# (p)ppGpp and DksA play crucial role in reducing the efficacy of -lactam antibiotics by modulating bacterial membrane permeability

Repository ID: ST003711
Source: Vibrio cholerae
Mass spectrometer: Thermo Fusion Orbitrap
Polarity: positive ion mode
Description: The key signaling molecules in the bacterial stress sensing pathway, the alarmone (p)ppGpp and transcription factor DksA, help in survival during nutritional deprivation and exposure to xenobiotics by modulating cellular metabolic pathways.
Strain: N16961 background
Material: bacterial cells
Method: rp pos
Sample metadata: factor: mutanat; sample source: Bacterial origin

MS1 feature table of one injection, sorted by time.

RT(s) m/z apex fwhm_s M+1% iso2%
428 169.0472 3.3e3 28 - -
430 362.2414 3.0e4 7 - -
430 148.9757 2.0e4 12 - -
430 332.2181 7.3e3 12 - -
430 196.0029 5.4e3 39 - -
430 165.1387 4.7e3 39 - -
430 216.1288 4.6e3 39 - -
430 236.2090 4.5e3 39 - -
430 168.9803 4.1e3 16 - -
430 243.1955 4.1e3 34 - -
430 177.1275 4.0e3 28 - -
430 284.9286 3.8e3 16 - -
432 171.1016 9.1e3 48 - -
433 81.0530 7.2e3 69 - -
433 145.0860 5.6e3 35 - -
433 241.1799 5.1e3 48 - -
433 137.0595 5.1e3 32 - -
433 189.1638 3.8e3 18 - -
433 237.1853 3.7e3 16 - -
435 127.0754 2.7e4 90 - -
435 235.0941 8.8e3 12 - -
435 153.0069 4.9e3 37 - -
435 243.2319 4.7e3 14 - -
435 126.0551 4.5e3 46 - -
435 141.0659 4.0e3 23 - -
435 137.0767 3.2e3 21 - -
437 279.1704 1.3e4 5 - -
437 372.1059 1.2e4 28 - -
437 113.0190 7.8e3 90 - -
437 226.1591 5.6e3 169 - -
437 151.0747 5.2e3 12 - -
437 252.1887 4.5e3 14 - -
437 164.1363 4.3e3 27 - -
437 144.9482 3.7e3 14 - -
437 129.0538 3.7e3 9 - -
439 205.0859 1.2e4 21 - -
439 244.8861 5.7e3 50 - -
439 594.1583 4.7e3 11 - -
439 217.8672 4.7e3 43 - -
440 227.1642 5.2e3 30 - -
440 179.1047 4.9e3 46 - -
440 375.0950 3.8e3 23 - -
442 148.9758 2.1e4 23 - -
442 241.2048 7.4e3 21 - -
442 100.1122 6.9e3 161 - -
442 215.1431 5.4e3 16 - -
442 271.1693 5.3e3 7 - -
442 225.0605 4.7e3 28 - -
444 213.0733 1.0e4 18 - -
444 142.9494 5.3e3 57 - -
444 137.0596 5.3e3 14 - -
444 195.1229 4.8e3 16 - -
444 289.2374 4.3e3 27 - -
444 449.1219 3.3e3 18 - -
446 330.2388 1.2e4 12 - -
446 88.0839 8.4e3 135 - -
446 151.9746 5.7e3 124 - -
446 129.0544 5.5e3 16 - -
446 281.2476 4.8e3 16 - -
446 139.0503 4.4e3 117 - -
446 181.0859 4.3e3 14 - -
446 335.8807 4.2e3 46 - -
446 265.2162 4.1e3 12 - -
446 195.0643 3.7e3 7 - -
447 217.1071 2.5e4 9 - -
447 279.1203 7.5e3 16 - -
447 203.1067 4.5e3 16 - -
447 247.0941 4.2e3 9 - -
449 172.1332 2.0e4 9 - -
449 226.1413 1.9e4 7 - -
449 171.1015 8.3e3 11 - -
449 217.0472 6.9e3 23 - -
449 136.0758 5.8e3 23 - -
449 181.0020 5.5e3 71 - -
449 167.0228 4.8e3 30 - -
449 251.2007 4.6e3 18 - -
449 134.0380 4.6e3 19 - -
449 257.2112 3.7e3 37 - -
449 299.2469 3.2e3 18 - -
451 125.0598 1.3e4 342 - -
451 102.0093 3.8e3 11 - -
453 469.0991 6.3e3 108 - -
453 237.1852 5.3e3 18 - -
453 145.0496 4.3e3 34 - -
453 152.0165 4.3e3 106 - -
453 251.2371 3.8e3 9 - -
453 222.1125 3.8e3 20 - -
453 119.0704 3.7e3 12 - -
455 205.0119 9.7e3 144 - -
455 191.0679 8.4e3 14 - -
455 151.0752 5.9e3 16 - -
455 165.9255 5.3e3 53 - -
455 123.0918 4.0e3 23 - -
455 355.2821 3.4e3 12 - -
455 213.1123 3.4e3 14 - -
456 155.0295 2.8e4 163 - -
456 586.9847 2.2e4 5 - -
456 123.0034 1.1e4 112 - -
456 169.0859 1.0e4 19 - -
456 157.0859 1.0e4 188 - -
